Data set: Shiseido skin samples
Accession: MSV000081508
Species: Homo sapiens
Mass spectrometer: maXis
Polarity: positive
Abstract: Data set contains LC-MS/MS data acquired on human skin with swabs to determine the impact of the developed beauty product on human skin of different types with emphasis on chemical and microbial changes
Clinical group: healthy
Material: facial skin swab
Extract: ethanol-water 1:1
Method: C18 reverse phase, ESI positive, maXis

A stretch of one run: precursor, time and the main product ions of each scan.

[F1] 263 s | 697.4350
m/z       intensity
===================
697.435   100
365.066   17
89.058    15
201.056   15
160.093   14
81.073    14
681.339   13
91.054    11
463.198   11
426.269   11

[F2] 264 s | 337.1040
m/z       intensity
===================
337.103   100
335.199   19
319.196   13
270.915   13
133.099   12
237.076   12
325.903   12
257.199   11
305.174   11
303.048   10

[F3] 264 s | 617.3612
m/z       intensity
===================
617.356   100
614.891   26
615.344   20
566.889   19
615.394   18
321.211   15
277.143   15
435.131   15
506.336   14
400.737   13

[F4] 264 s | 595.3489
m/z       intensity
===================
595.349   100
593.334   73
117.092   30
276.181   21
420.150   20
471.712   20
363.220   19
282.133   19
304.133   18
220.121   18

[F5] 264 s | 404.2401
m/z       intensity
===================
404.241   100
164.108   75
169.076   67
275.160   65
396.117   59
296.905   59
298.155   57
334.112   56
232.930   53
209.102   52

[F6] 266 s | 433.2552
m/z       intensity
===================
433.257   100
103.077   46
100.078   26
317.176   26
285.213   24
268.161   22
297.131   22
371.201   21
145.028   21
173.090   20

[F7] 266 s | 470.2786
m/z       intensity
===================
470.281   100
133.086   24
147.101   21
451.261   19
468.298   16
102.065   12
103.075   12
117.092   11
329.195   10
393.198   10

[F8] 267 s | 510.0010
m/z       intensity
===================
507.506   100
103.075   92
508.262   70
507.275   52
133.084   42
346.143   40
498.489   40
335.172   40
508.306   37
104.087   37

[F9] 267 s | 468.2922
m/z       intensity
===================
103.077   100
147.103   82
133.082   59
104.077   48
329.199   39
123.042   36
393.070   34
385.246   32
191.127   31
246.141   31

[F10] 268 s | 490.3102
m/z       intensity
===================
133.087   100
103.076   94
147.100   76
117.089   74
189.040   39
177.115   38
221.137   37
297.197   36
366.047   35
191.126   34

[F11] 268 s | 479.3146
m/z       intensity
===================
477.288   100
103.075   74
184.119   44
361.246   39
470.564   36
147.094   33
477.779   32
133.086   30
311.225   30
396.811   30

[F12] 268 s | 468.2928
m/z       intensity
===================
199.091   100
103.075   84
422.247   77
143.075   70
89.060    63
409.724   63
104.077   62
133.085   59
289.138   56
189.164   55

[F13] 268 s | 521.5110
m/z       intensity
===================
498.496   100
507.506   93
355.233   66
103.076   58
265.175   50
519.340   43
133.084   43
436.022   41
483.807   40
433.269   39

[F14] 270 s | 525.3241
m/z       intensity
===================
103.075   100
147.098   79
161.117   71
523.287   50
117.091   46
133.087   35
205.144   32
202.123   31
177.110   29
402.087   27

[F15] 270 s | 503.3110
m/z       intensity
===================
103.076   100
177.112   44
500.295   44
175.101   39
469.242   39
233.064   38
151.087   38
125.097   37
173.110   36
160.056   34

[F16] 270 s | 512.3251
m/z       intensity
===================
103.075   100
507.502   95
117.089   89
147.103   64
133.087   48
508.007   47
510.329   44
510.253   42
221.137   37
287.279   35

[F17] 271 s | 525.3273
m/z       intensity
===================
103.075   100
133.081   64
177.109   57
523.283   42
241.073   41
180.097   39
453.945   38
433.231   35
172.078   34
246.124   34

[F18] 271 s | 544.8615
m/z       intensity
===================
103.075   100
117.090   54
543.326   50
147.101   46
177.115   34
87.081    31
309.192   27
124.080   24
239.081   21
353.222   21

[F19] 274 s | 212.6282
m/z       intensity
===================
201.117   100
210.122   80
147.101   49
174.120   31
165.122   28
156.098   26
192.111   23
183.095   23
192.196   23
151.108   22

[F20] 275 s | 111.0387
m/z       intensity
===================
99.531    100
90.526    69
98.513    15
87.005    14
99.018    11
93.242    7

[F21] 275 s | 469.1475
m/z       intensity
===================
469.147   100
297.203   5
467.241   5
257.076   4
375.198   4
250.830   4
364.869   4
422.162   4
155.082   4
291.138   4

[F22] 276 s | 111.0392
m/z       intensity
===================
97.029    100
88.023    70
100.033   31
87.005    20
92.936    10

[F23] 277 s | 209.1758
m/z       intensity
===================
114.102   100
121.063   60
97.065    60
190.115   52
200.131   52
172.098   51
162.012   47
187.027   46
175.144   43
191.141   43

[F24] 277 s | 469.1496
m/z       intensity
===================
469.154   100
372.831   52
378.936   51
382.993   51
467.271   48
177.107   43
407.110   42
467.189   39
445.773   38
441.192   37

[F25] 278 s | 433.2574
m/z       intensity
===================
433.257   100
365.286   30
431.264   29
103.076   27
147.106   26
381.720   25
209.077   20
203.070   20
337.253   17
386.292   17

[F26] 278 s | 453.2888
m/z       intensity
===================
103.075   100
451.268   79
133.084   69
199.094   53
147.104   52
117.091   47
240.230   38
417.244   35
399.251   34
158.127   30

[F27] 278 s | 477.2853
m/z       intensity
===================
477.286   100
103.077   22
133.083   13
85.065    10
245.159   10
474.809   9
216.138   9
89.059    8
249.180   8
475.783   8

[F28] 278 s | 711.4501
m/z       intensity
===================
365.277   100
366.280   54
708.568   51
709.569   32
707.564   28
711.446   24
367.286   18
240.229   17
307.271   17
262.214   15

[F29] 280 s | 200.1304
m/z       intensity
===================
191.125   100
200.127   69
84.080    53
181.956   49
159.973   37
194.993   35
178.040   35
181.080   22

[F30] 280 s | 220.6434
m/z       intensity
===================
200.130   100
160.058   25
209.135   23
201.134   16
219.096   8

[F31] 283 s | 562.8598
m/z       intensity
===================
103.073   100
117.091   67
561.343   61
561.293   52
147.099   38
311.192   37
133.086   37
129.093   36
89.062    36
161.117   36

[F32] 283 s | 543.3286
m/z       intensity
===================
543.323   100
103.075   31
147.103   26
541.340   19
540.854   11
133.083   9
175.118   8
89.059    8
485.177   7
199.087   7

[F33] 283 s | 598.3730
m/z       intensity
===================
103.075   100
133.085   40
117.090   26
147.101   21
177.111   14
595.351   12
161.119   11
206.146   11
217.123   9
596.317   9

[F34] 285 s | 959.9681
m/z       intensity
===================
959.982   100
352.262   48
218.133   36
514.813   35
390.222   34
497.998   34
666.226   30
695.583   30
337.099   29
783.677   29

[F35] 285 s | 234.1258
m/z       intensity
===================
234.123   100
203.998   85
232.117   74
196.126   71
222.016   68
223.120   60
209.998   57
194.962   56
188.976   52
212.969   41

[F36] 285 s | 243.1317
m/z       intensity
===================
243.128   100
232.127   65
240.024   48
223.119   35
234.127   34
178.101   27
217.216   26
222.748   26
160.947   24
212.950   24

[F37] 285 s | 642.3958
m/z       intensity
===================
352.250   100
103.076   81
117.098   76
147.104   55
353.251   48
528.506   45
488.827   44
409.236   44
542.139   42
354.259   42

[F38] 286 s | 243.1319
m/z       intensity
===================
234.254   100
183.171   91
198.990   76
222.243   60
161.025   54
208.111   51
237.062   48
188.972   46
149.129   41
232.121   37

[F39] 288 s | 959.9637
m/z       intensity
===================
280.283   100
640.292   74
944.004   56
670.448   54
495.359   53
620.350   52
101.063   51
495.166   51
424.330   49
475.220   48

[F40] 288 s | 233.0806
m/z       intensity
===================
233.077   100
166.931   14
163.071   12
117.070   11
222.084   10
213.187   10
140.002   10
189.110   10
113.058   9
210.070   9

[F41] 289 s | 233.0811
m/z       intensity
===================
188.840   100
176.078   96
231.091   68
190.966   67
189.215   66
187.168   61
187.982   35

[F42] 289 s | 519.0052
m/z       intensity
===================
507.491   100
517.315   51
517.351   25
517.275   23
498.488   22
508.000   19
508.566   19
219.105   17
508.520   16
429.804   16

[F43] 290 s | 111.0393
m/z       intensity
===================
98.513    100
99.535    69
88.023    49
90.526    48
108.536   45
97.032    38
79.015    36
89.503    32
98.654    15
109.190   12

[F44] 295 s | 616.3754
m/z       intensity
===================
616.370   100
117.092   16
177.109   14
613.887   9
614.402   9
147.101   8
161.117   7
103.075   7
253.162   6
614.307   6

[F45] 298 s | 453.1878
m/z       intensity
===================
453.187   100
451.222   26
339.385   21
235.128   17
163.109   16
300.996   16
219.125   16
302.024   16
232.116   15
330.854   15

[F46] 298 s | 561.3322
m/z       intensity
===================
544.317   100
543.312   88
373.226   71
561.328   67
355.206   65
387.241   62
227.129   58
233.798   52
213.110   52
559.326   51

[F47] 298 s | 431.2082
m/z       intensity
===================
133.063   100
297.133   68
254.252   48
167.111   37
277.131   34
121.105   31
233.162   30
298.274   30
284.819   29
414.868   29

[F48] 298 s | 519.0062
m/z       intensity
===================
507.495   100
517.312   63
498.994   35
277.100   32
498.501   32
299.925   28
499.342   28
177.116   27
413.949   26
516.498   26

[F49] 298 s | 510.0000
m/z       intensity
===================
498.496   100
507.498   95
89.062    49
380.074   31
191.127   29
498.994   29
376.795   28
361.366   28
216.946   27
350.817   27

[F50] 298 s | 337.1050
m/z       intensity
===================
337.104   100
335.224   17
335.306   15
335.141   10
320.890   10
335.180   9
243.091   8
123.120   8
235.045   8
191.054   8

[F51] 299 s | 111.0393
m/z       intensity
===================
88.023    100
97.030    67
108.024   37
91.026    33
91.116    12

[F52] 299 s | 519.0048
m/z       intensity
===================
507.498   100
517.302   45
498.500   32
368.038   24
319.183   23
504.607   23
321.931   22
486.810   19
189.047   19
235.161   19

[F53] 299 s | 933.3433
m/z       intensity
===================
542.788   100
422.977   87
527.993   82
248.061   78
551.331   75
275.104   74
531.646   73
356.111   72
245.157   70
437.245   68

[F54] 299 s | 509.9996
m/z       intensity
===================
507.500   100
508.264   30
498.496   27
377.156   26
500.501   24
507.292   21
408.275   21
507.675   20
238.953   20
507.775   19

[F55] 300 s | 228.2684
m/z       intensity
===================
228.268   100
209.948   1

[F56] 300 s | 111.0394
m/z       intensity
===================
97.027    100
92.985    71
99.012    70
88.026    68
96.009    52
100.026   51
87.009    51

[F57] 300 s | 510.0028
m/z       intensity
===================
507.507   100
498.491   43
480.492   38
507.329   27
497.283   24
490.274   20
318.882   20
442.220   20
183.098   18
259.931   18

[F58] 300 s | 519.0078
m/z       intensity
===================
507.492   100
498.493   66
507.999   35
517.303   23
147.115   19
371.889   18
505.963   17
243.162   14
177.142   13
498.568   13

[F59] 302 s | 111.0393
m/z       intensity
===================
88.023    100
97.028    77
79.020    36
91.029    31
87.004    23
99.015    15

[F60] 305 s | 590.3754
m/z       intensity
===================
103.075   100
147.102   51
117.090   41
161.118   31
173.118   25
588.827   24
89.057    19
133.088   19
131.110   18
367.232   16

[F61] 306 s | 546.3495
m/z       intensity
===================
117.089   100
103.075   74
161.117   74
177.113   64
544.292   31
191.130   30
216.130   21
235.154   19
87.081    18
123.080   18

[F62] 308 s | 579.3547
m/z       intensity
===================
579.356   100
89.060    20
577.324   13
370.234   13
363.216   12
576.835   12
117.090   12
161.119   9
461.275   9
103.074   9

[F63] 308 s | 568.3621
m/z       intensity
===================
103.077   100
117.087   49
89.063    45
177.111   41
566.822   36
167.126   34
191.141   31
131.106   30
173.157   30
175.156   27

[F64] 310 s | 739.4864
m/z       intensity
===================
739.484   100
437.195   15
117.090   8
664.227   6
165.122   5
624.831   5
534.845   5
631.879   5
486.010   5
540.005   5

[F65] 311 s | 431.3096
m/z       intensity
===================
119.084   100
415.211   89
298.274   62
135.080   32
431.307   28
254.247   25
299.283   25
133.066   23
297.127   21
111.041   17

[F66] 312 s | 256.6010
m/z       intensity
===================
254.098   100
236.092   53
135.085   43
245.097   41
107.084   23
227.079   21
98.965    20
214.074   19
178.056   19
119.082   18

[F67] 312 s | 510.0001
m/z       intensity
===================
133.085   100
103.076   80
507.498   69
147.103   65
191.132   63
498.497   58
117.092   55
131.104   51
178.115   48
219.161   45

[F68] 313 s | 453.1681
m/z       intensity
===================
177.116   100
451.275   89
165.115   89
103.074   77
451.300   77
242.809   70
427.289   67
407.196   66
148.100   65
273.163   65

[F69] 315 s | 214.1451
m/z       intensity
===================
205.150   100
193.945   45
195.108   38
197.989   33
155.069   28
187.032   27
192.204   12

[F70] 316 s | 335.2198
m/z       intensity
===================
335.218   100
319.227   5
217.132   5
214.101   4
317.174   4
314.979   3
166.166   3
163.071   3
245.064   3
261.115   3

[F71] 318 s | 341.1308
m/z       intensity
===================
341.132   100
208.960   28
136.931   25
240.238   20
172.947   19
306.117   15
165.092   15
323.123   15
97.063    15
154.938   14

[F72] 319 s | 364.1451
m/z       intensity
===================
341.133   100
359.143   70
190.950   39
172.945   38
136.918   31
344.878   30
154.929   29
342.131   23
272.840   23
208.965   19

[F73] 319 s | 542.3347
m/z       intensity
===================
542.334   100
103.074   18
117.090   16
539.847   8
487.270   7
133.083   7
97.064    7
161.122   6
540.325   6
539.337   6

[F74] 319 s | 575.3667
m/z       intensity
===================
311.126   100
103.076   46
147.100   33
117.090   21
289.151   14
133.085   13
290.150   11
131.109   9
118.096   9
312.129   9

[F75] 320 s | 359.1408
m/z       intensity
===================
359.143   100
341.134   73
323.121   23
190.953   23
136.922   22
154.933   20
342.133   19
305.115   14
291.135   6
201.152   5

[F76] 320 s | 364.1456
m/z       intensity
===================
341.128   100
359.140   73
190.952   71
208.966   50
154.931   35
172.940   34
292.847   27
345.130   25
344.156   24
348.917   20

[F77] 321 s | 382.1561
m/z       intensity
===================
359.140   100
360.142   91
341.133   89
190.951   70
375.117   61
380.291   50
377.143   41
208.959   40
364.142   38
113.962   37

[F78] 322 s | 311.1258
m/z       intensity
===================
311.126   100
142.939   11
309.127   7
207.100   5
268.262   5
193.060   5
219.025   5
213.165   4
242.093   4
227.105   4

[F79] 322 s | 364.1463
m/z       intensity
===================
341.134   100
359.137   69
196.974   40
190.947   35
364.149   29
172.943   23
329.239   21
284.240   21
201.150   20
85.110    19

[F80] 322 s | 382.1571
m/z       intensity
===================
341.134   100
359.140   62
377.146   39
190.954   35
364.164   35
323.120   28
229.949   26
121.098   26
211.931   25
361.143   24

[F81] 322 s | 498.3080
m/z       intensity
===================
498.309   100
117.091   28
495.812   15
169.121   11
165.096   11
133.089   10
153.092   10
327.257   10
218.129   9
280.983   9

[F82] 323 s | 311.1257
m/z       intensity
===================
311.128   100
301.181   15
268.266   14
298.132   14
105.030   12
293.115   11
142.944   10
149.056   9
161.095   9
177.161   9

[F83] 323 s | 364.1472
m/z       intensity
===================
362.321   100
359.142   69
341.151   68
172.943   64
136.916   63
341.108   56
323.155   53
99.004    51
143.069   48
275.948   47

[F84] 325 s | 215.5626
m/z       intensity
===================
105.033   100
160.990   29
197.012   28
204.051   15
106.038   12
207.060   9
198.014   7
188.994   7
195.053   3

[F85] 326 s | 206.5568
m/z       intensity
===================
105.033   100
160.991   35
195.045   35
197.012   34
179.001   22
188.971   14
202.022   13
85.097    12
196.834   5
161.995   3

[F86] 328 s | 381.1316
m/z       intensity
===================
381.130   100
299.131   17
116.011   16
102.002   15
165.136   15
341.132   14
136.927   13
204.191   13
343.127   13
359.134   12

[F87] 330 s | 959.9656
m/z       intensity
===================
959.968   100
447.768   40
538.748   39
849.903   38
211.057   32
507.479   32
821.234   31
402.790   28
769.990   28
782.160   28

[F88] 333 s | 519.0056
m/z       intensity
===================
133.085   100
498.494   81
177.111   70
368.983   62
149.060   53
507.502   52
517.387   52
480.479   49
395.472   41
94.069    37

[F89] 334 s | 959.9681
m/z       intensity
===================
959.963   100
677.704   25
389.666   23
598.282   22
343.085   22
322.833   22
434.189   22
518.186   19
775.458   19
904.143   18

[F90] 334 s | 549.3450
m/z       intensity
===================
549.342   100
89.062    41
147.100   37
177.113   24
117.091   19
546.847   18
175.131   12
526.982   11
546.996   10
547.273   10

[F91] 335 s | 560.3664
m/z       intensity
===================
133.085   100
117.095   39
544.313   32
161.118   30
558.310   26
558.814   25
177.118   24
260.154   21
237.175   21
257.188   19

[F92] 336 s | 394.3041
m/z       intensity
===================
156.076   100
394.306   89
392.216   55
338.368   37
126.069   34
274.139   33
264.876   30
254.884   28
201.168   27
248.847   27

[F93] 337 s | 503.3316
m/z       intensity
===================
117.093   100
103.075   96
503.338   89
133.081   84
177.110   70
147.103   67
387.249   57
235.154   57
85.068    56
501.300   56

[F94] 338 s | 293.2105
m/z       intensity
===================
293.212   100
238.941   20
141.091   19
209.081   19
291.113   17
247.112   17
170.100   17
273.225   17
277.140   17
246.140   16

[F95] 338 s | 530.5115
m/z       intensity
===================
527.327   100
527.824   94
519.003   62
249.831   61
507.488   58
276.953   50
359.875   50
492.822   48
282.150   48
117.099   47

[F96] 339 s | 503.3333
m/z       intensity
===================
503.332   100
279.125   74
501.293   66
257.127   55
365.663   55
450.894   55
131.106   53
283.037   51
178.119   50
445.170   50

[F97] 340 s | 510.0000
m/z       intensity
===================
498.489   100
507.503   97
339.988   67
444.818   55
473.231   54
442.485   53
117.096   48
193.771   47
345.983   45
223.136   43

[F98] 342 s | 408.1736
m/z       intensity
===================
367.144   100
385.156   65
287.187   31
305.206   24
386.165   22
349.137   21
225.151   21
321.174   18
368.152   17
261.176   17

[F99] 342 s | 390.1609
m/z       intensity
===================
385.159   100
367.142   49
265.162   25
305.202   22
287.186   17
125.020   15
254.241   14
358.144   13
369.148   13
288.210   12

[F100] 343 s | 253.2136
m/z       intensity
===================
253.216   100
241.937   29
219.228   16
149.133   14
234.949   14
219.207   13
235.204   11
135.116   7
194.184   6
237.223   4

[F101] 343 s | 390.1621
m/z       intensity
===================
367.148   100
385.157   70
371.140   35
243.165   32
287.195   29
386.170   25
323.210   25
303.182   23
368.156   22
269.179   22

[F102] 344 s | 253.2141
m/z       intensity
===================
253.216   100
237.216   19
216.940   18
143.142   14
234.946   14
133.000   13
195.213   12
151.118   12
234.187   12
234.927   10

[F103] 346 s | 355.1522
m/z       intensity
===================
355.153   100
160.947   9
142.938   7
282.278   5
346.168   4
353.254   3
233.147   3
154.935   3
351.031   3
183.134   3

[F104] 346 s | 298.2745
m/z       intensity
===================
298.276   100
281.251   32
229.112   27
237.218   20
219.220   18
227.055   18
288.142   17
286.887   17
163.044   17
250.865   15

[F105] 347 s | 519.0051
m/z       intensity
===================
149.060   100
507.502   78
498.499   42
517.318   38
508.010   33
117.096   28
191.147   28
327.162   24
307.119   23
247.165   22

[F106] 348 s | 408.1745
m/z       intensity
===================
385.160   100
303.164   32
367.152   29
287.185   24
373.044   21
368.036   20
401.000   19
378.673   19
202.106   18
261.193   18

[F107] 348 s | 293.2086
m/z       intensity
===================
293.209   100
291.179   38
276.211   36
99.050    33
258.100   28
266.290   25
221.087   25
268.985   22
191.140   20
159.106   20

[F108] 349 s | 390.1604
m/z       intensity
===================
388.341   100
367.147   80
269.247   64
149.021   52
385.165   48
368.148   46
372.197   44
386.166   40
349.171   38
261.166   37

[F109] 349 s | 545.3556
m/z       intensity
===================
117.091   100
103.073   86
147.107   83
543.333   81
543.365   77
280.088   72
133.086   72
387.247   60
516.815   59
542.646   56

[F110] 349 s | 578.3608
m/z       intensity
===================
578.366   100
576.377   17
297.197   11
135.083   10
575.335   10
275.120   10
122.103   9
366.353   9
263.187   9
439.244   9

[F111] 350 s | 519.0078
m/z       intensity
===================
507.490   100
498.492   50
516.491   48
517.253   45
378.239   40
517.376   38
318.164   38
260.156   36
489.944   36
395.481   35

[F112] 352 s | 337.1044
m/z       intensity
===================
337.103   100
241.070   13
266.869   13
133.101   12
231.172   9
279.101   9
215.018   8
335.215   8
173.023   7
195.069   3

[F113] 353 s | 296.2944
m/z       intensity
===================
296.297   100
83.085    15
97.115    13
202.165   11
227.134   9
279.231   7
239.242   7
281.050   6

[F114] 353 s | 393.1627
m/z       intensity
===================
297.237   100
331.217   61
243.163   42
349.226   34
287.190   30
313.212   26
145.048   21
225.151   19
227.069   18
305.209   17

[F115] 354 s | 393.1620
m/z       intensity
===================
297.243   100
331.214   43
261.174   39
377.192   33
313.215   24
225.151   23
259.158   19
287.191   17
393.166   16
223.136   15

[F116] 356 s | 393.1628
m/z       intensity
===================
331.215   100
393.168   54
297.242   53
349.229   43
305.200   35
377.196   29
225.140   27
313.220   27
243.161   25
287.190   23

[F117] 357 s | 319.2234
m/z       intensity
===================
319.223   100
301.208   16
317.285   16
224.065   13
88.076    13
302.220   11
109.063   11
255.057   10
246.068   8
317.327   7

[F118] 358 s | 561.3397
m/z       intensity
===================
561.340   100
559.350   75
333.199   55
271.227   54
362.840   53
541.637   50
207.083   48
447.310   46
402.204   45
419.842   43
